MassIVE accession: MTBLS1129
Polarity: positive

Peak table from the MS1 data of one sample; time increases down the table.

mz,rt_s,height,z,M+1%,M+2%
273.953,301,7.3e3,-,-,-
100.111,301,5.6e3,-,-,-
167.013,301,1.9e4,-,-,-
158.962,301,1.2e4,-,-,-
239.966,301,9.1e3,-,-,-
432.309,301,7.9e3,1,26,-
472.300,301,7.7e3,1,38,-
232.930,301,7.1e3,-,-,-
244.638,301,6.0e3,-,-,-
272.260,301,6.0e3,-,-,-
265.153,301,4.3e3,-,-,-
260.238,302,3.7e3,-,-,-
272.936,302,8.7e3,-,-,-
115.962,303,4.9e3,-,-,-
200.237,303,2.0e4,1,15,-
256.954,303,3.7e3,-,-,-
237.002,305,5.0e3,-,-,-
301.073,305,4.2e3,-,-,-
443.230,305,4.0e3,1,29,-
147.035,306,4.6e3,-,-,-
243.286,306,2.7e4,-,-,-
535.205,306,1.6e4,1,24,108
318.106,307,9.9e3,1,16,48
282.907,308,3.8e3,-,-,-
254.249,308,9.8e3,-,-,-
214.252,309,1.3e4,-,-,-
165.049,309,6.1e3,2,21,-
348.989,310,6.7e3,1,15,108
327.006,310,3.5e3,-,-,-
251.000,310,3.9e3,-,-,-
177.953,311,4.8e3,-,-,-
282.903,311,4.0e3,-,-,-
408.086,311,1.2e4,1,23,-
256.299,311,7.2e3,-,-,-
373.273,311,5.6e3,1,27,-
355.264,311,4.2e3,-,-,-
419.242,312,5.5e3,1,29,-
225.911,312,3.8e3,-,-,-
282.907,312,3.8e3,-,-,-
583.254,312,3.6e3,1,39,-
228.270,312,6.6e3,-,-,-
230.249,312,2.5e4,1,14,-
239.969,313,8.4e3,-,-,-
126.991,313,5.4e3,-,-,-
73.532,313,4.8e3,-,-,-
344.278,313,6.5e3,-,-,-
219.899,314,3.6e3,-,-,-
272.933,314,8.9e3,-,-,-
229.142,315,3.6e3,-,-,-
627.538,315,3.6e3,-,-,-
239.966,316,8.8e3,-,-,-
218.151,316,5.2e3,-,-,-
238.216,317,5.3e3,1,18,-
256.954,317,3.7e3,-,-,-
279.096,317,8.4e3,-,-,-
236.999,318,5.1e3,-,-,-
219.899,318,3.5e3,-,-,-
280.263,319,1.7e4,1,19,-
298.275,319,3.5e3,-,-,-
174.128,319,1.2e4,1,15,-
324.236,320,6.4e3,1,26,-
115.963,321,5.7e3,-,-,-
301.131,321,5.3e3,-,-,-
232.930,321,6.5e3,-,-,-
168.029,321,6.2e3,-,-,-
218.151,321,6.0e3,-,-,-
256.958,322,3.5e3,-,-,-
236.999,322,4.8e3,-,-,-
219.896,322,3.7e3,-,-,-
272.936,323,8.5e3,-,-,-
232.927,323,6.8e3,-,-,-
301.073,323,3.9e3,-,-,-
286.276,323,4.9e3,-,-,-
437.193,325,2.1e4,1,23,5
453.165,325,7.1e3,1,22,-
237.002,325,4.7e3,-,-,-
415.211,325,7.1e3,1,30,-
268.264,325,4.4e3,-,-,-
429.369,326,2.2e4,1,24,-
225.914,326,3.8e3,-,-,-
346.201,326,1.7e4,1,19,-
346.196,327,1.7e4,1,19,-
159.076,327,8.1e3,-,-,-
325.137,327,7.2e3,1,19,-
482.321,327,5.4e3,-,-,-
521.217,327,4.1e3,1,32,-
307.128,327,7.3e3,1,15,-
230.122,327,4.7e3,-,-,-
627.532,327,4.0e3,-,-,-
282.907,328,3.5e3,-,-,-
370.293,328,6.3e3,-,-,-
168.025,328,4.6e3,-,-,-
395.325,328,3.7e3,-,-,-
237.002,329,4.8e3,-,-,-
337.235,329,6.3e3,1,20,-
218.151,329,5.3e3,1,17,-
468.306,330,8.4e3,1,26,-
293.208,330,6.3e3,-,-,-
236.999,330,4.8e3,-,-,-
457.230,330,1.6e4,1,24,-
362.888,331,2.3e4,-,-,-
88.952,331,2.2e4,-,-,-
241.977,331,1.7e4,-,-,-
188.918,331,1.1e4,-,-,-
318.877,331,1.1e4,-,-,-
101.951,331,1.1e4,-,-,-
231.907,331,8.9e3,-,-,-
409.267,331,4.7e3,-,-,-
167.549,331,5.1e3,-,-,-
81.522,331,2.4e4,-,-,-
539.207,331,1.2e4,1,22,-
239.966,331,9.2e3,-,-,-
258.278,331,3.8e3,-,-,-
318.301,332,9.6e3,1,21,-
357.278,332,1.6e4,1,25,-
531.271,332,4.5e3,1,36,-
256.958,332,3.8e3,-,-,-
177.956,332,3.7e3,-,-,-
272.200,333,1.1e4,-,-,-
459.379,333,6.6e3,1,33,-
225.911,333,4.0e3,-,-,-
627.529,333,4.1e3,-,-,-
282.907,333,4.0e3,-,-,-
229.142,334,3.8e3,-,-,-
232.927,334,6.5e3,-,-,-
288.200,334,4.6e3,-,-,-
627.534,334,4.4e3,-,-,-
301.073,334,4.1e3,-,-,-
335.218,335,3.8e3,-,-,-
455.384,335,9.1e3,1,26,-
282.903,335,4.4e3,-,-,-
219.899,335,3.6e3,-,-,-
272.933,335,8.9e3,-,-,-
346.309,336,7.3e3,1,23,-
627.529,336,3.8e3,-,-,-
256.954,336,3.6e3,-,-,-
144.983,336,5.5e3,-,-,-
382.313,337,1.4e4,1,22,-
126.991,337,5.9e3,-,-,-
236.999,337,4.7e3,-,-,-
175.133,337,6.8e3,-,-,-
104.107,337,2.3e4,1,6,-
253.633,337,2.0e4,-,-,-
490.289,337,7.1e3,1,24,-
149.059,337,3.6e3,-,-,-
552.256,338,4.8e3,-,-,-
552.263,338,4.9e3,-,-,-
237.002,338,4.6e3,-,-,-
321.128,338,3.5e3,-,-,-
263.201,338,2.0e4,1,17,-
357.279,338,6.1e3,1,24,-
218.151,338,4.3e3,-,-,-
350.255,339,4.5e3,1,29,-
518.323,340,1.3e4,1,29,7
228.270,341,7.5e3,-,-,-
278.641,341,4.4e3,-,-,-
325.201,341,4.8e3,-,-,-
494.326,341,2.6e4,-,-,-
266.641,341,8.1e3,-,-,-
542.323,341,6.0e3,1,32,-
325.197,341,4.8e3,-,-,-
272.936,342,8.3e3,-,-,-
232.927,342,6.7e3,-,-,-
241.178,342,3.8e3,-,-,-
284.295,342,4.8e3,-,-,-
322.271,342,3.6e3,1,23,-
300.290,343,8.1e3,-,-,-
229.142,344,3.9e3,-,-,-
149.060,345,6.4e3,-,-,-
237.002,345,4.7e3,-,-,-
416.337,345,8.2e3,1,28,-
445.339,345,5.4e3,1,33,-
232.927,346,6.3e3,-,-,-
393.260,346,6.8e3,1,27,-
242.285,346,6.2e3,-,-,-
452.276,347,1.7e4,1,23,-
300.628,347,3.8e3,-,-,-
476.312,348,3.6e3,1,23,-
516.306,348,2.3e4,1,24,-
578.276,348,1.5e4,1,27,-
494.549,348,1.4e4,-,-,-
258.653,348,5.8e3,2,41,-
595.264,348,4.8e3,1,43,-
177.954,348,4.3e3,-,-,-
308.615,348,8.2e3,2,34,-
275.644,348,5.7e3,-,-,-
304.300,349,2.1e4,1,19,-
258.281,349,8.2e3,-,-,-
432.420,349,3.9e3,-,-,-
502.293,349,7.3e3,1,33,-
255.193,350,1.8e4,-,-,-
482.323,350,1.1e4,1,25,-
605.549,350,5.1e3,-,-,-
282.907,350,3.6e3,-,-,-
272.933,350,7.6e3,-,-,-
218.148,350,4.0e3,-,-,-
300.220,351,9.3e3,1,20,-
256.299,351,5.2e3,1,20,-
277.236,351,4.7e3,-,-,-
225.911,351,4.0e3,-,-,-
